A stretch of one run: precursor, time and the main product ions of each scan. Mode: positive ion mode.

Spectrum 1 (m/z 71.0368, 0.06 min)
55.0547 19
56.9652 100
57.0577 6
60.9580 5
67.5101 22

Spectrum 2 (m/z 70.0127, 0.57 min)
56.9653 100
58.5050 4
59.5215 10
67.5102 22

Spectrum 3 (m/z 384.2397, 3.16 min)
81.0700 41
86.0965 71
93.0708 36
95.0856 40
104.1071 46
105.0711 37
107.0856 94
109.1026 31
116.0722 39
119.0872 37
121.1014 46
126.0222 47
131.0858 74
133.1014 40
145.1031 35
147.0807 48
147.1190 34
149.0977 32
167.1091 83
175.1145 35
183.1198 32
184.0760 44
199.1488 66
225.1663 34
227.1466 33
229.1614 37
239.1831 43
267.1788 36
269.1945 39
275.1635 61
285.1840 100
303.1939 80
315.1953 92
331.1896 61
333.2114 34
349.2078 58

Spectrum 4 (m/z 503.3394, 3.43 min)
81.0700 60
86.0964 82
93.0698 47
95.0854 100
105.0698 48
107.0856 77
109.1012 72
119.0856 79
121.1012 73
123.0805 44
123.1181 35
126.0222 46
133.1013 75
135.0805 55
135.1169 47
145.1013 67
147.1174 61
149.0981 36
157.1013 61
159.1166 96
161.0981 37
161.1321 58
171.1167 55
173.1327 48
175.1509 36
185.1331 46
187.1476 52
197.1357 41
199.1483 48
201.1672 34
203.1429 47
215.1427 39
307.1428 70
391.2644 40
393.2784 85
409.2806 37

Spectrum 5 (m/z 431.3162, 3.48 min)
79.0550 34
81.0700 100
85.0656 33
86.0965 59
93.0699 63
95.0856 71
99.0804 65
105.0700 43
107.0855 97
109.1012 85
119.0858 45
121.1013 62
124.0773 34
125.0963 63
133.1013 52
135.1187 40
145.1013 60
147.1185 40
149.0978 34
149.1344 34
157.1013 41
159.1166 74
161.1343 40
171.1188 35
173.1352 40
211.1517 33
228.1048 54
253.1992 53
269.1943 38
271.2048 62
310.1335 50
379.3057 33
395.2953 55
397.3103 48
413.3034 66
415.3281 38

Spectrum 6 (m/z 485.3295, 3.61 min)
81.0700 68
86.0967 38
93.0698 56
95.0865 100
105.0699 50
107.0857 80
109.1014 70
111.0817 36
119.0859 68
121.1014 83
126.0220 42
131.0874 40
133.1013 72
135.1171 54
145.1015 69
147.1168 86
149.1326 35
157.1018 48
159.1169 90
161.1324 66
171.1190 54
173.1328 74
175.1146 35
175.1483 76
185.1328 49
187.1482 56
189.1670 33
197.1359 33
199.1516 60
201.1641 58
211.1490 41
213.1676 40
215.1425 38
218.1575 38
450.2740 47
485.3347 34

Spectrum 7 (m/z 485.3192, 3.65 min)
81.0700 80
86.0967 39
93.0699 58
95.0855 100
105.0699 55
107.0856 85
109.1012 67
111.0817 35
119.0855 72
121.1013 89
123.0817 36
126.0221 39
131.0857 40
133.1012 73
135.1170 52
145.1013 73
147.1169 77
149.1344 36
151.1139 35
157.1012 51
159.1190 68
161.1324 56
171.1163 55
173.1325 70
175.1486 64
183.1168 39
185.1333 40
187.1478 46
197.1356 36
199.1485 52
201.1639 41
211.1506 38
359.1606 67
360.1643 88
447.3548 38
468.3121 41

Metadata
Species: Mus musculus
Instrument: Q-Exactive
Preparation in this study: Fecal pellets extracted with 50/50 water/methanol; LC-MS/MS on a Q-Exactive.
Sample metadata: time: collection 9; material: feces; cage: 9; genotype: LDLR knockout; setting: In chamber; medium: high-fat diet; treatment: intermittent hypoxia (IHH); dose: 4 weeks; latitude and longitude as deposited: 32.84 N, 117.26 W; extract: 50/50 water/methanol
Project: Mouse Fecal Metabolites
